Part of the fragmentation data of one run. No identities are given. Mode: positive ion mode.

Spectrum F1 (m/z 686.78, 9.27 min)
strong (>30%): 428.78 429.80 430.78
medium (5-30%): 354.94 355.97 356.79 358.33 359.52 360.42 431.73 446.70 668.61
weak (<5%): 268.70 284.72 357.42 375.74

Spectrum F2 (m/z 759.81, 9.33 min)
strong (>30%): 298.48 299.53 429.67 502.69 503.69
medium (5-30%): 265.91 266.60 280.87 281.72 282.63 283.50 297.31 300.48 358.50 359.40 360.49 416.76 428.70 430.70 504.71 741.59
weak (<5%): 264.94 267.93 284.54 285.79 312.47 354.72 356.90 371.79 372.72 414.64 415.68 445.57 519.78 757.95

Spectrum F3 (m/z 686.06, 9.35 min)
strong (>30%): 428.74 429.80 430.76 685.78
medium (5-30%): 354.78 356.75 358.44 359.54 360.45 667.78
weak (<5%): 355.76 668.57 683.95

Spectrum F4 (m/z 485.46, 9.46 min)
strong (>30%): 438.80 442.01 474.73
medium (5-30%): 285.93 352.85 355.85 373.15 428.41 446.65

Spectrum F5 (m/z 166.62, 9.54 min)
strong (>30%): 166.85
medium (5-30%): 120.80 124.50 138.84 148.58
weak (<5%): 59.67 83.95 96.85 97.71 104.52 106.77 108.68 122.87 137.79 149.84 152.81

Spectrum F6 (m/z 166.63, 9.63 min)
strong (>30%): 119.71 148.68 166.77
medium (5-30%): 120.80 138.87 164.86
weak (<5%): 78.44 106.66 124.71 133.85 149.45 151.04 152.77

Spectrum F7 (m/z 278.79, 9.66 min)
strong (>30%): 204.57 278.67
medium (5-30%): 148.75 165.81 166.67 188.36 190.32 190.92 203.82 207.62 208.45 220.90 231.22 232.86 233.53 246.82 259.40 260.59 261.51
weak (<5%): 172.80 186.64 214.93 217.70 220.05 242.14 242.84 245.69 264.77 268.85

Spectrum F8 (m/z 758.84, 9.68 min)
strong (>30%): 298.52 428.73 502.68
medium (5-30%): 266.75 280.77 282.45 297.80 299.59 354.76 358.51 429.75 503.68 740.45
weak (<5%): 238.31 283.67 284.66 357.83 359.53 414.71 673.19

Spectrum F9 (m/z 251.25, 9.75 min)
strong (>30%): 116.60 174.36 193.02 204.74 208.73 232.19 232.83
medium (5-30%): 122.81 138.78 146.82 154.66 162.38 165.39 170.74 176.80 179.89 208.11 214.80 218.60 222.80 223.67 233.89 234.51 241.63 245.72 249.59
weak (<5%): 210.23

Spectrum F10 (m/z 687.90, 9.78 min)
strong (>30%): 429.82 430.75 431.77 432.82
medium (5-30%): 354.97 355.87 356.81 357.71 358.60 359.48 360.56 361.58 362.55 428.64 448.45 491.90 655.43 669.35 686.08 687.85
weak (<5%): 240.74 297.83 446.67 643.94

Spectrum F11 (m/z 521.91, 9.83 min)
strong (>30%): 395.46 409.59
medium (5-30%): 297.18 350.85 521.83
weak (<5%): 221.63 279.75 287.25 298.41 314.01 319.30 333.65 348.68 351.49 381.50 390.63 485.69 503.67 505.52 519.81

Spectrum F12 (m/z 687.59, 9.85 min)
strong (>30%): 429.79 430.82 431.75
medium (5-30%): 357.93 359.51 360.70 361.83 428.80 432.77 447.32 669.05 669.72
weak (<5%): 241.04 284.72 286.50 314.84 354.85 356.74 582.62 600.71

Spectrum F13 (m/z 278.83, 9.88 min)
strong (>30%): 166.54 204.46 278.93
medium (5-30%): 148.73 188.97 206.76 208.38 232.60 234.49 246.78 250.46 260.13 260.90
weak (<5%): 105.88 150.67 156.45 162.21 162.98 176.59 180.82 190.58 216.94 233.46 242.75

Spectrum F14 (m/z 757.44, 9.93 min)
strong (>30%): 298.43 502.63
medium (5-30%): 238.83 266.45 281.11 282.58 295.05 297.30 340.82 342.02 344.79 358.42 414.68 428.87 738.75 739.81
weak (<5%): 248.83 284.51 372.14 419.00 747.71

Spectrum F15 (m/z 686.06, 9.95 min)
strong (>30%): 428.79 429.80 430.76
medium (5-30%): 354.79 355.78 356.70 358.53 359.48 360.49 667.55 685.81
weak (<5%): 284.37 298.45 357.86 444.85 445.70 446.66 668.48

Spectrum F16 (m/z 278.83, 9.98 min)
strong (>30%): 148.86 166.67 203.98 204.61 260.80 277.10 278.85
medium (5-30%): 112.19 123.82 189.99 190.75 206.22 207.67 218.59 232.70 234.61 242.57 250.23 251.06 268.57
weak (<5%): 129.65 150.05 188.73 220.48 270.32

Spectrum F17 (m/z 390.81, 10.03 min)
strong (>30%): 148.86 166.65 278.64
medium (5-30%): 260.49
weak (<5%): 112.66 259.52

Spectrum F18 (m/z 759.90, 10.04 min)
strong (>30%): 298.51 299.50 429.82 502.69 503.75
medium (5-30%): 266.68 280.88 281.90 295.28 297.71 300.36 354.87 358.28 359.35 360.41 428.72 430.76 504.68 519.45 741.61 758.10
weak (<5%): 267.70 282.54 284.15 312.48 344.36 346.52 355.72 356.93 368.69 414.78 415.75 444.80 563.56 742.58 759.88

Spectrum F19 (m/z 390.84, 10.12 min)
strong (>30%): 148.86 166.67 278.63
medium (5-30%): 165.90 260.30
weak (<5%): 112.43 259.17 277.67

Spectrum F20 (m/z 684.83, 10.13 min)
strong (>30%): 428.77 429.79
medium (5-30%): 354.75 358.58 444.67 683.20
weak (<5%): 238.43 269.54 284.51 298.53 355.89 357.92 359.48 428.10 650.68

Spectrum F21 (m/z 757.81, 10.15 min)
strong (>30%): 298.44 502.72
medium (5-30%): 266.76 282.41 344.44 354.84 358.19 428.86
weak (<5%): 280.69 281.69 284.58 297.00 297.77 299.40 356.02 414.71 428.17 444.80 488.68 633.90 740.31

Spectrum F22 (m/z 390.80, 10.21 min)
strong (>30%): 148.87 166.65 278.60
medium (5-30%): 259.95 260.56
weak (<5%): 112.48 165.85 258.80

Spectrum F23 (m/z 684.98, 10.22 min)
strong (>30%): 428.75 429.75
medium (5-30%): 354.78 355.89 358.58 359.53 684.87
weak (<5%): 284.64 298.29 357.77 444.74 445.56 489.70 666.44 683.13

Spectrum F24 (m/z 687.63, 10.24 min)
strong (>30%): 428.96 429.83 430.74 431.71
medium (5-30%): 285.80 355.94 356.81 358.10 359.32 360.40 361.28 371.68 372.63 420.87 432.67 446.54 447.51 605.82 669.58
weak (<5%): 259.18 268.73 286.76 299.00 354.80 361.92 390.66 444.10 444.76 493.76 647.82 670.37

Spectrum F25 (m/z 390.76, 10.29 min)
strong (>30%): 148.86 166.64 278.64
medium (5-30%): 259.75 260.51
weak (<5%): 112.58 277.71

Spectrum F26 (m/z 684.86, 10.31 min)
strong (>30%): 428.75 429.83
medium (5-30%): 354.77 358.41
weak (<5%): 340.49 355.82 359.52 460.16 666.44 683.06 684.97

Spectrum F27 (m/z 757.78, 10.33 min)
strong (>30%): 298.48 358.37 428.73 502.74
medium (5-30%): 264.73 280.84 282.32 284.74 297.74 324.90 344.65 501.98 740.08
weak (<5%): 238.77 266.51 340.13 354.66 371.08 386.71 414.87 440.16 460.00 497.88 622.94 713.38

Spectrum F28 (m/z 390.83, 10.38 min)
strong (>30%): 148.88 166.62 278.63
medium (5-30%): 260.43
weak (<5%): 112.45 259.71 277.90

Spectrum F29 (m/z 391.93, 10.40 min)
strong (>30%): 148.85 166.68 260.44 278.63
medium (5-30%): 112.47 259.68
weak (<5%): 149.68 258.70 261.51 277.96 279.70

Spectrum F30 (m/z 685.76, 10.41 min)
strong (>30%): 428.81 429.79
medium (5-30%): 354.75 355.76 358.46 359.44 360.47 430.76 684.10
weak (<5%): 374.50 444.85 445.66

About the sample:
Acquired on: LCQ Advantage
Run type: medium control
Treatment: taurolithocholic acid (TLCA)
Data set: Biofilm inhibitor taurolithocholic acid alters colony morphology, specialized metabolism, and virulence of Pseudomonas aeruginosa
Keywords: Bile acids, biofilms, taurolithocholic acid
Accession: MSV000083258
